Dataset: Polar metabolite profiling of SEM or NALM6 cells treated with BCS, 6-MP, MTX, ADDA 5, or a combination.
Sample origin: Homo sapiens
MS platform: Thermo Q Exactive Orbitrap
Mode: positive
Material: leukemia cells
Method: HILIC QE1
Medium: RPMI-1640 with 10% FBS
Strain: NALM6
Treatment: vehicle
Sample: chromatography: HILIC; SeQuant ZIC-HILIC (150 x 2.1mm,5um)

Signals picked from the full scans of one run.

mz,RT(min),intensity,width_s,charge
309.227,11.03,4.2e4,26,-
141.029,11.03,3.9e4,41,-
112.095,11.11,4.8e4,31,-
259.092,11.11,4.5e4,11,-
162.066,11.11,3.5e4,26,-
180.094,11.11,3.2e4,11,-
144.065,11.14,5.6e5,34,-
181.090,11.14,3.6e5,34,1
126.055,11.14,3.5e5,34,-
176.103,11.14,9.9e4,113,-
115.039,11.14,8.2e4,26,-
319.065,11.14,7.3e4,59,-
454.096,11.14,6.5e4,13,-
180.078,11.14,5.4e4,28,-
359.058,11.14,5.0e4,34,-
203.150,11.14,4.7e4,18,-
428.083,11.14,4.7e4,15,-
485.124,11.14,3.9e4,16,-
117.066,11.14,3.9e4,43,-
202.108,11.14,3.6e4,16,-
337.076,11.14,3.5e4,47,-
121.076,11.14,3.2e4,11,-
234.077,11.14,3.1e4,10,-
195.135,11.16,4.2e4,31,-
142.122,11.16,3.0e4,31,-
142.938,11.19,4.6e4,11,-
84.064,11.19,3.4e4,8,-
135.055,11.19,3.1e4,20,-
387.165,11.19,3.0e4,18,-
263.087,11.22,2.1e5,15,-
163.111,11.22,3.1e4,15,-
249.071,11.25,1.5e5,13,-
245.077,11.25,1.0e5,15,-
284.060,11.25,7.9e4,49,-
259.021,11.25,4.8e4,12,-
635.107,11.25,4.1e4,23,-
123.091,11.25,3.1e4,36,-
364.051,11.25,3.0e4,21,-
613.125,11.27,3.8e5,20,1
709.934,11.27,2.0e5,23,-
184.108,11.27,1.9e5,125,-
710.220,11.27,1.8e5,31,-
710.364,11.27,9.8e4,44,-
506.943,11.27,9.1e4,13,-
384.077,11.27,9.0e4,18,-
710.507,11.27,8.5e4,21,-
416.985,11.27,6.1e4,15,-
621.694,11.27,5.7e4,13,-
523.971,11.27,5.2e4,13,-
524.955,11.27,4.0e4,16,-
180.095,11.27,3.9e4,41,-
141.051,11.27,3.8e4,38,-
485.219,11.27,3.6e4,33,-
546.047,11.27,3.5e4,23,-
200.128,11.27,3.3e4,11,-
133.079,11.27,3.1e4,71,-
125.084,11.30,4.3e5,8,-
506.959,11.30,2.3e5,15,1
206.083,11.30,1.1e5,36,-
205.086,11.30,5.8e4,23,-
552.002,11.30,3.9e4,10,-
197.103,11.30,3.1e4,12,-
145.069,11.30,3.0e4,41,-
547.971,11.33,2.1e5,15,1
320.061,11.33,1.4e5,15,-
710.077,11.33,1.4e5,41,-
827.921,11.33,9.6e4,59,-
828.590,11.33,7.0e4,26,-
422.035,11.33,4.8e4,15,-
245.040,11.33,3.6e4,13,-
579.921,11.36,7.2e4,16,-
417.969,11.41,1.9e5,13,-
602.019,11.41,6.2e4,23,-
405.009,11.41,6.1e4,16,-
305.061,11.41,4.1e4,11,-
124.099,11.41,3.3e4,25,-
439.952,11.41,3.2e4,15,-
439.938,11.41,3.1e4,13,-
125.084,11.44,2.9e5,21,1
363.066,11.44,1.8e5,15,1
124.124,11.44,6.5e4,34,-
621.317,11.44,6.0e4,18,-
712.361,11.44,5.6e4,25,-
331.007,11.44,5.1e4,15,-
310.008,11.44,4.8e4,11,-
97.991,11.44,3.6e4,72,-
289.980,11.44,3.4e4,11,-
292.982,11.49,3.1e4,10,-
606.084,11.57,6.6e4,13,-
621.568,11.57,6.3e4,31,-
322.992,11.57,5.3e4,16,-
136.062,11.60,7.8e5,11,-
828.422,11.60,1.2e5,23,-
361.040,11.60,1.2e5,18,-
709.791,11.60,1.1e5,16,-
362.083,11.60,8.3e4,16,-
378.066,11.60,5.8e4,26,-
461.103,11.60,5.4e4,18,-
663.452,11.60,3.2e4,48,-
483.991,11.63,7.9e5,11,1
